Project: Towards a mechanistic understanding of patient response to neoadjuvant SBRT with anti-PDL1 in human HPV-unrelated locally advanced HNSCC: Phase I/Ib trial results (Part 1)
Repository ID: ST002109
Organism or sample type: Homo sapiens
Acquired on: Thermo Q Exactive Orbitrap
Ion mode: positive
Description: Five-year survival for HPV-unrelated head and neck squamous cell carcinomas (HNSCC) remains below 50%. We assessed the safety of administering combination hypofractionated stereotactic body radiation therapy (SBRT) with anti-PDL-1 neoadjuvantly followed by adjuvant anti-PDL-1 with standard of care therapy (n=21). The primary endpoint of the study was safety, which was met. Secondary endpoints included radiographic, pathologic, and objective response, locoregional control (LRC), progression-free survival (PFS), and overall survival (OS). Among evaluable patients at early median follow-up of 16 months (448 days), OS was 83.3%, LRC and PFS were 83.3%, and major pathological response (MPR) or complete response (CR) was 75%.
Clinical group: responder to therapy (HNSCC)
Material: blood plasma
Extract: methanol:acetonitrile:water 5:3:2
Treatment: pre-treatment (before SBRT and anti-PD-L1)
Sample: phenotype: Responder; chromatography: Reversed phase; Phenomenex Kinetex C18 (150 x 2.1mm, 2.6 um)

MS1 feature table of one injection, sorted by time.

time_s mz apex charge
3 172.170 2.1e4 -
4 99.014 3.0e4 -
4 243.195 2.0e4 -
4 411.094 2.3e4 -
4 200.996 2.3e4 -
4 83.040 2.1e4 -
4 207.985 2.1e4 -
4 98.014 2.0e4 -
4 117.103 1.9e4 -
4 281.247 1.8e4 -
5 129.055 1.0e5 -
5 241.179 2.3e4 -
5 215.164 2.2e4 -
5 211.133 1.9e4 -
5 174.957 1.8e4 -
5 762.178 2.3e4 -
6 221.117 2.2e4 -
6 337.014 1.8e4 -
6 210.061 1.8e4 -
7 129.055 9.9e4 -
7 267.268 2.2e4 -
7 521.137 2.0e4 -
7 159.065 1.9e4 -
8 146.030 2.0e4 -
8 80.026 2.3e4 -
8 281.247 1.9e4 -
8 115.070 2.1e4 -
9 182.058 2.2e4 -
9 90.508 1.9e4 -
10 197.117 2.2e4 -
10 189.959 2.2e4 -
10 227.022 2.1e4 -
10 193.122 2.1e4 -
10 180.087 2.0e4 -
10 118.034 1.8e4 -
10 168.055 2.0e4 -
10 284.266 2.0e4 -
10 202.107 1.9e4 -
10 78.000 1.8e4 -
11 180.102 2.7e4 -
11 156.966 1.9e4 -
12 129.055 1.1e5 -
12 142.123 2.2e4 -
12 190.107 2.0e4 -
12 129.102 1.9e4 -
12 88.113 2.7e4 -
12 94.066 2.7e4 -
12 188.092 2.2e4 -
12 130.077 2.2e4 -
12 169.097 2.0e4 -
13 90.977 2.7e4 -
13 127.058 2.6e4 -
13 119.086 2.1e4 -
13 171.076 2.1e4 -
13 159.102 2.1e4 -
13 130.159 2.1e4 -
13 150.091 1.7e4 -
13 146.030 2.0e4 -
13 190.993 2.6e4 -
13 158.986 2.4e4 -
13 359.028 2.2e4 -
13 179.107 2.0e4 -
14 102.536 9.9e4 -
14 92.523 2.2e4 -
16 109.029 2.7e4 -
16 335.119 2.5e4 -
16 411.094 2.1e4 -
16 118.066 2.1e4 -
16 193.122 2.3e4 -
16 116.972 2.1e4 -
16 241.179 2.1e4 -
16 357.066 3.0e4 -
16 109.522 2.6e4 -
16 196.097 2.2e4 -
16 447.099 2.1e4 -
16 189.959 2.1e4 -
16 146.030 1.9e4 -
16 154.123 1.8e4 -
16 215.164 1.7e4 -
18 221.117 2.1e4 -
18 108.081 2.0e4 -
18 110.522 5.4e4 -
18 99.014 3.1e4 -
18 102.536 1.2e5 -
18 113.097 2.2e4 -
19 115.029 2.7e4 -
19 87.005 2.4e4 -
19 118.032 2.3e4 -
19 159.065 2.2e4 -
19 210.061 2.1e4 -
19 150.055 1.9e4 -
19 129.055 1.1e5 -
19 129.091 2.6e4 -
19 263.149 2.3e4 -
19 141.102 2.2e4 -
19 179.107 2.0e4 -
19 146.060 2.0e4 -
19 137.133 1.8e4 -
19 150.091 1.8e4 -
19 185.081 1.8e4 -
